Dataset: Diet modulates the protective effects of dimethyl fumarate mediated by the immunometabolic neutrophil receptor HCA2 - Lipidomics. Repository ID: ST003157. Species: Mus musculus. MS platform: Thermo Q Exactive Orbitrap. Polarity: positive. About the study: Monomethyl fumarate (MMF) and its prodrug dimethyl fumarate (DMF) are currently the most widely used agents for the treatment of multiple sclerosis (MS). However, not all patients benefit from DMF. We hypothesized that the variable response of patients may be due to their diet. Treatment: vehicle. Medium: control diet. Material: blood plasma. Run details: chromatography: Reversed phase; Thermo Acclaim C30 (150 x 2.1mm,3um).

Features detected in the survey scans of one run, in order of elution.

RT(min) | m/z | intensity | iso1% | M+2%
9.05 | 758.7213 | 3.3e6 | - | -
9.05 | 2313.1981 | 2.9e6 | - | -
9.05 | 2689.9578 | 2.8e6 | - | -
9.09 | 1515.9259 | 1.3e7 | 100 | -
9.09 | 705.5877 | 1.1e7 | 40 | -
9.09 | 1516.3332 | 1.1e7 | 111 | -
9.09 | 1516.9699 | 9.7e6 | - | -
9.09 | 379.0266 | 6.3e6 | 46 | -
9.09 | 379.2774 | 5.5e6 | - | -
9.09 | 2675.9527 | 4.4e6 | 75 | 88
9.09 | 758.0089 | 3.3e6 | - | -
9.09 | 1148.3354 | 3.2e6 | 209 | -
9.09 | 2284.6852 | 2.6e6 | 323 | -
9.09 | 260.2988 | 2.5e6 | - | -
9.09 | 260.2275 | 2.4e6 | - | -
9.14 | 758.6807 | 1.2e7 | - | -
9.14 | 2295.6719 | 1.2e7 | - | -
9.14 | 1527.1126 | 8.0e6 | 140 | -
9.14 | 1517.2951 | 7.8e6 | - | -
9.14 | 1914.8904 | 7.0e6 | - | -
9.14 | 1916.8921 | 6.9e6 | 217 | -
9.14 | 758.4362 | 6.2e6 | - | -
9.14 | 1915.3857 | 5.6e6 | - | -
9.14 | 2294.1688 | 4.4e6 | - | -
9.14 | 2675.4483 | 3.6e6 | 109 | -
9.14 | 2689.4722 | 3.5e6 | - | -
9.14 | 2306.1732 | 2.5e6 | 159 | -
9.18 | 2308.6815 | 8.8e6 | 161 | -
9.18 | 1540.6216 | 8.7e6 | 61 | -
9.18 | 1548.1392 | 7.9e6 | 107 | -
9.18 | 2311.6817 | 7.2e6 | - | -
9.18 | 1159.3309 | 6.7e6 | 129 | -
9.18 | 1927.3852 | 6.0e6 | - | -
9.18 | 2301.7039 | 5.5e6 | 40 | -
9.18 | 796.5211 | 4.4e6 | 48 | -
9.18 | 1942.3936 | 3.5e6 | 253 | -
9.18 | 1929.3871 | 2.9e6 | 287 | -
9.22 | 2336.1978 | 1.1e7 | 57 | -
9.22 | 2334.6915 | 9.1e6 | 165 | -
9.22 | 2347.6979 | 7.9e6 | 138 | 101
9.22 | 1172.3376 | 6.8e6 | 216 | -
9.22 | 2337.6916 | 4.7e6 | - | -
9.22 | 1955.4048 | 4.5e6 | 162 | -
9.22 | 1933.9114 | 3.9e6 | - | -
9.22 | 651.5315 | 3.5e6 | - | -
9.22 | 2326.1872 | 3.5e6 | - | -
9.22 | 2313.6814 | 3.2e6 | - | -
9.22 | 1161.3500 | 3.0e6 | 146 | -
9.22 | 1576.6220 | 2.9e6 | 262 | -
9.22 | 2360.1833 | 2.4e6 | - | -
9.22 | 1184.8393 | 2.1e6 | - | -
9.29 | 1969.9248 | 8.0e6 | - | -
9.29 | 2349.2035 | 7.4e6 | - | -
9.29 | 784.4865 | 7.2e6 | - | -
9.29 | 1185.3447 | 6.3e6 | 94 | -
9.29 | 1578.6404 | 6.3e6 | 165 | -
9.29 | 1970.4278 | 5.8e6 | - | -
9.29 | 1589.1295 | 4.9e6 | - | -
9.29 | 2326.6988 | 4.3e6 | - | -
9.29 | 1590.6467 | 3.7e6 | - | -
9.29 | 1981.9254 | 3.4e6 | - | -
9.29 | 822.5396 | 3.1e6 | - | -
9.29 | 1584.1235 | 2.7e6 | - | -
9.29 | 1589.6375 | 2.2e6 | - | -
9.29 | 2372.6947 | 1.9e6 | - | -
9.35 | 625.5179 | 1.0e7 | 46 | -
9.35 | 1550.1185 | 9.4e6 | 132 | -
9.35 | 816.5891 | 7.6e6 | 65 | -
9.41 | 717.5909 | 9.8e6 | 48 | -
9.41 | 846.5976 | 9.4e6 | 58 | 17
9.41 | 842.6267 | 7.7e6 | 55 | -
9.41 | 848.5369 | 5.5e6 | - | -
9.41 | 1614.1409 | 2.3e6 | - | -
9.41 | 1633.1241 | 1.8e6 | - | -
9.46 | 1559.1728 | 1.2e7 | 91 | -
9.46 | 1183.8709 | 1.3e6 | - | -
9.52 | 575.5020 | 1.1e7 | 47 | -
9.52 | 1549.1910 | 9.8e6 | - | -
9.52 | 1535.1722 | 8.8e6 | - | -
9.52 | 1470.1288 | 4.1e6 | - | -
9.52 | 1667.1047 | 1.1e6 | 107 | -
9.58 | 1695.1355 | 1.1e7 | 89 | 65
9.58 | 784.6608 | 1.0e7 | - | -
9.58 | 1616.1602 | 8.7e6 | 70 | -
9.58 | 753.6704 | 7.3e6 | 52 | -
9.58 | 2678.7063 | 5.9e6 | 83 | -
9.58 | 1499.1727 | 5.6e6 | 95 | -
9.58 | 1587.2051 | 5.5e6 | 91 | 49
9.58 | 1662.1500 | 5.2e6 | - | -
9.58 | 751.5989 | 5.0e6 | - | -
9.58 | 753.5216 | 4.5e6 | 41 | -
9.58 | 1645.1137 | 4.3e6 | - | -
9.58 | 2558.6977 | 2.9e6 | 68 | 51
9.58 | 1664.1614 | 2.6e6 | - | -
9.58 | 1639.1579 | 2.5e6 | - | -
9.58 | 2526.7178 | 2.4e6 | - | -
9.58 | 703.5777 | 2.0e6 | - | -
9.58 | 1634.1263 | 1.7e6 | - | -
9.58 | 2549.6988 | 1.2e6 | - | -
9.65 | 1576.1641 | 7.3e6 | 94 | 60
9.65 | 1530.1439 | 7.2e6 | 99 | 36
9.65 | 860.6164 | 7.0e6 | - | -
9.65 | 1602.1795 | 5.4e6 | - | -
9.65 | 1796.0944 | 4.2e6 | 118 | 55
9.65 | 784.6821 | 3.7e6 | - | -
9.65 | 1527.1142 | 3.1e6 | - | -
9.65 | 1495.1442 | 2.9e6 | 71 | -
9.65 | 1501.1017 | 2.8e6 | 110 | -
9.65 | 341.3041 | 2.5e6 | - | -
9.65 | 716.5570 | 1.7e6 | - | -
9.65 | 1680.1340 | 1.1e6 | - | -
9.70 | 1551.1521 | 1.0e7 | 63 | 27
9.70 | 632.5234 | 7.0e6 | 50 | -
9.70 | 601.5187 | 5.7e6 | 58 | -
9.70 | 1519.1802 | 5.5e6 | 79 | -
9.70 | 615.4988 | 4.4e6 | 50 | -
9.70 | 1693.1205 | 3.6e6 | 91 | -
9.70 | 1525.1991 | 3.5e6 | 89 | -
9.70 | 1574.1455 | 1.9e6 | - | -
9.70 | 1504.1291 | 1.9e6 | - | -
9.70 | 931.5239 | 1.9e6 | - | -
9.70 | 1719.1359 | 1.8e6 | 68 | 82
9.70 | 1628.1875 | 1.5e6 | 96 | 84
9.70 | 1654.1297 | 1.4e6 | - | -
9.70 | 1818.0785 | 1.3e6 | - | -
9.75 | 830.5645 | 8.1e6 | 55 | -
9.75 | 1556.1639 | 7.7e6 | 104 | 45
9.75 | 692.5583 | 4.0e6 | 43 | -
9.75 | 597.4863 | 2.9e6 | 47 | -
9.75 | 637.4810 | 2.8e6 | 30 | -
9.75 | 840.5868 | 2.2e6 | 54 | -
9.75 | 743.6083 | 1.4e6 | - | -
9.75 | 1715.1011 | 1.3e6 | 92 | 100
9.75 | 577.5193 | 1.3e6 | - | -
9.75 | 1540.1171 | 6.1e5 | - | -
9.81 | 1580.1631 | 8.8e6 | 103 | 72
9.81 | 774.5440 | 8.0e6 | 43 | -
9.81 | 788.5561 | 5.5e6 | 50 | -
9.81 | 1606.1786 | 5.1e6 | 74 | -
9.81 | 1750.1197 | 3.4e6 | - | -
9.81 | 814.5708 | 2.6e6 | 54 | -
9.81 | 822.5410 | 1.7e6 | 59 | -
9.81 | 1199.3587 | 1.1e6 | - | -
9.81 | 1211.3680 | 9.9e5 | 106 | -
9.81 | 1565.1230 | 9.9e5 | - | -
9.81 | 769.5544 | 7.8e5 | - | -
9.81 | 1704.1128 | 7.4e5 | 149 | -
9.86 | 780.5521 | 1.1e7 | 47 | -
9.86 | 863.5636 | 1.0e7 | 46 | -
9.86 | 885.5464 | 7.1e6 | 82 | -
9.86 | 829.6181 | 6.9e6 | 47 | -
9.86 | 1647.1357 | 3.9e6 | 96 | 59
9.86 | 874.5548 | 3.3e6 | 42 | 12
9.86 | 1659.1435 | 2.9e6 | 106 | 65
9.86 | 1669.1180 | 1.8e6 | 96 | -
9.86 | 1681.1229 | 1.6e6 | 78 | -
9.86 | 812.5428 | 1.6e6 | 48 | -
9.86 | 1691.1045 | 1.0e6 | - | -
9.92 | 844.6214 | 5.3e6 | 57 | -
9.92 | 844.5822 | 4.1e6 | 52 | -
9.92 | 1447.0299 | 3.3e6 | 81 | -
9.92 | 804.5522 | 3.1e6 | 49 | -
9.92 | 907.5288 | 2.3e6 | - | -
9.92 | 828.5486 | 1.3e6 | 48 | -
9.92 | 843.5819 | 8.4e5 | - | -
9.97 | 711.5663 | 1.2e7 | 43 | -
9.97 | 723.5103 | 1.1e7 | - | -
9.97 | 570.5472 | 8.1e6 | 43 | -
9.97 | 701.4090 | 4.7e6 | 44 | -
9.97 | 1469.0127 | 4.5e6 | 117 | -
9.97 | 726.4623 | 4.5e6 | - | -
9.97 | 439.2029 | 3.9e6 | - | -
9.97 | 766.5386 | 2.8e6 | - | -
9.97 | 850.5576 | 7.6e5 | - | -
10.03 | 750.5438 | 8.8e6 | 48 | -
10.03 | 682.5397 | 7.7e6 | 45 | -
10.03 | 687.4952 | 6.1e6 | 49 | -
10.03 | 651.5354 | 4.8e6 | 41 | -
10.03 | 867.5835 | 2.6e6 | - | -
10.03 | 665.5136 | 2.6e6 | - | -
10.03 | 609.5237 | 2.3e6 | - | -
10.03 | 886.6302 | 1.7e6 | 47 | -
10.03 | 848.5359 | 9.8e5 | - | -
10.08 | 718.5749 | 1.1e7 | 42 | 10
10.08 | 1457.0129 | 5.7e6 | 81 | -
10.08 | 764.5580 | 4.1e6 | 52 | -
10.08 | 1435.0329 | 2.6e6 | 100 | -
10.08 | 858.5588 | 2.3e6 | - | -
10.08 | 776.5582 | 1.3e6 | - | -
10.14 | 1544.1649 | 1.0e7 | 90 | -
10.14 | 1540.1705 | 8.7e6 | 100 | 60
10.14 | 1567.1870 | 8.4e6 | - | -
10.14 | 820.5821 | 8.2e6 | 46 | -
10.14 | 862.5545 | 7.6e6 | - | -
10.14 | 1556.1657 | 4.9e6 | - | -
10.14 | 1582.1808 | 4.8e6 | 101 | 77
10.14 | 810.5389 | 3.7e6 | 54 | -
10.14 | 1589.1713 | 3.1e6 | - | -
10.14 | 1558.1707 | 2.9e6 | - | -
10.14 | 1552.1690 | 2.7e6 | 96 | -
10.14 | 1536.1796 | 2.7e6 | - | -
10.14 | 1575.1537 | 1.9e6 | 123 | -
10.14 | 884.5745 | 1.5e6 | - | -
10.14 | 930.5434 | 8.5e5 | - | -
10.14 | 1522.1178 | 7.9e5 | - | -
10.14 | 1210.8693 | 7.3e5 | - | -
10.14 | 1197.3674 | 6.1e5 | - | -
10.19 | 900.5696 | 1.7e6 | 63 | -
10.19 | 740.5575 | 1.4e6 | - | -
10.19 | 1519.1307 | 1.1e6 | - | -
10.25 | 754.5400 | 2.2e6 | - | -
10.30 | 1629.1969 | 9.5e6 | - | -
10.30 | 1602.1812 | 7.7e6 | 94 | 71
10.30 | 924.5700 | 7.6e6 | 54 | -
10.30 | 1646.1990 | 5.2e6 | - | -
10.30 | 1640.1625 | 4.7e6 | - | -
10.30 | 1650.1717 | 2.8e6 | - | -
10.30 | 1624.1548 | 2.3e6 | 78 | 66
10.37 | 1578.1814 | 8.2e6 | 81 | -
10.37 | 906.6047 | 6.9e6 | 42 | -
10.37 | 1565.1999 | 5.1e6 | - | -
10.37 | 1223.3631 | 4.0e6 | 127 | -
10.37 | 1642.1686 | 3.8e6 | - | -
10.37 | 835.7098 | 2.2e6 | - | -
10.37 | 1630.6732 | 2.0e6 | - | -
10.37 | 1600.1660 | 1.8e6 | - | -
10.37 | 833.6523 | 1.7e6 | - | -
10.44 | 1660.1487 | 4.1e6 | 90 | 46
10.44 | 1604.6588 | 2.6e6 | - | -
10.44 | 1560.1196 | 1.9e6 | - | -
10.50 | 1516.1272 | 8.6e6 | 99 | 93
10.50 | 1586.1345 | 8.3e6 | 83 | 47
10.50 | 843.5836 | 7.4e6 | 46 | 35
10.50 | 1579.6536 | 6.1e6 | - | -
10.50 | 1504.1673 | 6.0e6 | - | -
10.50 | 1199.8649 | 4.4e6 | - | -
10.50 | 1946.9351 | 4.2e6 | - | -
10.50 | 1996.4479 | 2.8e6 | - | -
10.50 | 1200.3686 | 2.8e6 | - | -
10.50 | 2363.7273 | 2.5e6 | - | -
10.50 | 1554.1715 | 2.5e6 | - | -
10.50 | 1149.3477 | 2.3e6 | - | -
10.50 | 1528.1664 | 2.3e6 | 106 | -
10.50 | 2375.7301 | 2.2e6 | 181 | -
10.56 | 658.5400 | 6.9e6 | - | -
10.56 | 2340.2304 | 5.9e6 | 50 | -
10.56 | 1959.4404 | 5.0e6 | 139 | -
10.56 | 1948.4457 | 4.3e6 | 89 | -
10.56 | 700.5260 | 4.1e6 | - | -
10.56 | 1428.8533 | 2.8e6 | - | -
10.56 | 2326.7239 | 2.5e6 | 148 | -
10.56 | 1540.1316 | 1.3e6 | - | -
10.62 | 1162.3565 | 1.2e7 | 124 | -
10.62 | 1923.9382 | 1.0e7 | - | -
10.62 | 1935.9436 | 8.9e6 | 60 | -
10.62 | 1558.1809 | 4.7e6 | 90 | -
10.62 | 760.6987 | 4.7e6 | - | -
10.62 | 1151.3635 | 4.4e6 | 160 | -
10.62 | 824.6155 | 4.1e6 | - | -
10.62 | 726.5427 | 3.9e6 | - | -
10.62 | 2305.7386 | 3.8e6 | - | -
10.62 | 1956.4281 | 3.6e6 | - | -
10.62 | 2341.7425 | 3.2e6 | - | -
10.62 | 798.5449 | 3.0e6 | 58 | -
10.62 | 1576.6383 | 3.0e6 | 139 | -
10.62 | 1486.1182 | 2.9e6 | 96 | -
10.62 | 2329.2371 | 2.8e6 | 155 | -
10.62 | 1610.1290 | 2.6e6 | - | -
10.62 | 1957.9325 | 2.4e6 | - | -
10.62 | 772.0767 | 2.3e6 | - | -
10.68 | 1936.4441 | 7.3e6 | 33 | 36
10.68 | 1175.3633 | 5.2e6 | 116 | -
10.68 | 850.5523 | 5.1e6 | 51 | -
10.68 | 1555.1609 | 4.5e6 | 162 | -
10.68 | 1948.9501 | 3.7e6 | - | -
10.68 | 573.4862 | 2.2e6 | - | -
10.72 | 1480.8866 | 6.3e6 | 96 | -
10.72 | 1581.1620 | 5.7e6 | - | -
10.72 | 1998.9619 | 4.5e6 | 78 | -
10.72 | 1497.9132 | 3.7e6 | - | -
10.72 | 706.5747 | 2.9e6 | - | -
10.79 | 1602.1457 | 9.2e6 | 98 | -
10.79 | 603.5347 | 8.3e6 | 52 | -
10.79 | 2427.2692 | 7.9e6 | 164 | -
10.79 | 2406.7833 | 7.1e6 | - | -
10.79 | 1607.1799 | 6.3e6 | - | -
10.79 | 2022.4623 | 5.6e6 | 111 | -
10.79 | 2010.9628 | 4.3e6 | 126 | -
10.79 | 2404.2670 | 3.7e6 | 124 | -
10.79 | 2415.2669 | 3.6e6 | 152 | -
10.79 | 651.5366 | 2.6e6 | - | -
10.79 | 2402.2580 | 2.5e6 | - | -
10.79 | 1609.1944 | 2.3e6 | - | -
10.79 | 819.5830 | 2.3e6 | - | -
10.79 | 1636.1489 | 1.7e6 | - | -
10.84 | 2430.2786 | 9.3e6 | 94 | 43
10.84 | 757.6243 | 7.7e6 | - | -
10.84 | 2013.4884 | 6.8e6 | - | -
10.84 | 2022.9673 | 6.1e6 | 89 | -
10.84 | 811.7058 | 5.9e6 | - | -
10.84 | 1619.6882 | 5.6e6 | 50 | -
10.84 | 2443.7790 | 4.7e6 | - | -
10.84 | 1612.1519 | 4.7e6 | 90 | 70
10.84 | 822.0874 | 3.8e6 | - | -
10.84 | 2439.7664 | 3.2e6 | 179 | -
10.84 | 2444.2854 | 3.2e6 | - | -
10.84 | 2014.9870 | 2.8e6 | - | -
10.84 | 2846.0659 | 2.5e6 | - | -
10.84 | 732.5886 | 2.5e6 | - | -
10.84 | 1580.1995 | 1.0e6 | - | -
10.90 | 1631.1802 | 1.1e7 | 157 | -
10.90 | 2451.7681 | 1.0e7 | - | -
10.90 | 2035.9763 | 7.9e6 | 183 | -
10.90 | 2046.9731 | 6.1e6 | 252 | -
10.90 | 1227.3919 | 6.0e6 | - | -
10.90 | 821.5895 | 2.3e6 | - | -
10.90 | 2450.7555 | 2.2e6 | - | -
10.90 | 2467.7732 | 1.6e6 | - | -
10.90 | 2464.7662 | 1.5e6 | 352 | -
10.90 | 2056.9615 | 1.4e6 | - | -
10.90 | 2462.7590 | 1.4e6 | - | -
10.90 | 2062.4793 | 1.3e6 | - | -
10.95 | 1237.3792 | 1.0e7 | 135 | -
10.95 | 1226.8872 | 8.4e6 | 44 | -
10.95 | 796.6185 | 5.1e6 | - | -
10.95 | 1670.1973 | 3.1e6 | - | -
10.95 | 2060.4805 | 2.9e6 | 140 | -
10.95 | 2061.9859 | 2.5e6 | - | -
10.95 | 2044.4564 | 1.5e6 | - | -
11.00 | 848.6172 | 6.8e6 | - | -
11.00 | 1618.6776 | 4.5e6 | - | -
11.00 | 1214.8896 | 3.7e6 | - | -
11.00 | 1213.3754 | 3.5e6 | 110 | -
11.05 | 617.5138 | 1.0e7 | 37 | -
11.05 | 2404.7707 | 8.7e6 | 138 | -
11.05 | 1999.9740 | 8.3e6 | 107 | 89
11.05 | 1990.4833 | 7.3e6 | - | -
11.05 | 1999.4700 | 7.2e6 | 134 | 97
11.05 | 748.5872 | 7.0e6 | - | -
11.05 | 2406.2805 | 5.4e6 | - | -
11.05 | 1608.1835 | 5.0e6 | - | -
11.05 | 629.5507 | 4.7e6 | 53 | -
11.05 | 2391.7635 | 4.0e6 | - | -
11.05 | 1608.6959 | 3.2e6 | - | -
11.05 | 718.5366 | 3.1e6 | - | -
11.05 | 1676.1755 | 3.0e6 | 123 | -
11.10 | 786.4827 | 6.6e6 | 70 | -
11.10 | 786.7415 | 4.5e6 | - | -
11.10 | 786.8483 | 4.3e6 | - | -
11.10 | 798.0884 | 3.7e6 | - | -
11.10 | 1979.9918 | 2.7e6 | - | -
11.16 | 1964.9924 | 8.8e6 | 248 | -
11.16 | 2763.0812 | 8.6e6 | 72 | 33
11.16 | 2752.0848 | 7.4e6 | 67 | -
11.16 | 1571.9806 | 6.7e6 | 94 | -
11.16 | 1572.4092 | 6.2e6 | 107 | -
11.16 | 2762.5853 | 5.2e6 | 121 | 95
11.16 | 1573.0266 | 4.9e6 | - | -
11.16 | 2377.7665 | 4.3e6 | 70 | -
11.16 | 393.0426 | 3.0e6 | 46 | -
11.16 | 393.2936 | 2.8e6 | - | -
11.16 | 1984.9688 | 2.5e6 | 124 | -
11.16 | 269.9178 | 1.3e6 | - | -
11.16 | 269.8466 | 1.3e6 | - | -
11.16 | 264.7500 | 7.8e5 | - | -
11.19 | 1583.1853 | 1.0e7 | 139 | -
11.19 | 1975.9789 | 7.2e6 | 229 | -
11.19 | 2773.0696 | 3.6e6 | 181 | -
11.19 | 2377.2611 | 3.5e6 | 111 | 50
11.19 | 1531.1488 | 2.2e6 | - | -
11.19 | 2643.6345 | 2.0e6 | - | -
11.19 | 264.5271 | 1.9e6 | - | -
11.19 | 264.6387 | 1.4e6 | - | -
11.19 | 2644.3238 | 1.4e6 | - | -
11.19 | 663.4521 | 1.3e6 | - | -
11.19 | 264.6936 | 8.0e5 | - | -
11.24 | 1986.9701 | 8.6e6 | 218 | -
11.24 | 1190.3927 | 6.0e6 | 193 | -
11.24 | 797.5901 | 3.9e6 | - | -
11.24 | 1604.1955 | 3.2e6 | 95 | 60
11.24 | 2367.7724 | 2.9e6 | 197 | -
11.24 | 264.5828 | 1.7e6 | - | -
11.24 | 1592.1732 | 1.6e6 | - | -
11.29 | 2372.7689 | 6.2e6 | - | -
11.29 | 2021.9680 | 4.5e6 | 60 | -
11.29 | 2021.4698 | 4.1e6 | 88 | -
11.29 | 1560.1949 | 2.5e6 | 95 | -
11.29 | 1582.1717 | 2.0e6 | - | -
11.29 | 2417.2437 | 1.1e6 | - | -
11.35 | 1201.3808 | 1.2e7 | 147 | -
11.35 | 1576.1261 | 7.2e6 | 109 | 75
11.35 | 1586.6587 | 3.8e6 | - | -
11.35 | 790.5321 | 3.0e6 | - | -
11.35 | 637.5541 | 2.9e6 | - | -
11.35 | 1580.1517 | 2.6e6 | - | -
11.35 | 1597.6447 | 2.5e6 | 54 | -
11.35 | 638.5607 | 2.0e6 | - | -
11.35 | 1628.1701 | 2.0e6 | 208 | -
11.35 | 2002.4693 | 1.6e6 | - | -
11.35 | 1607.6773 | 1.6e6 | - | -
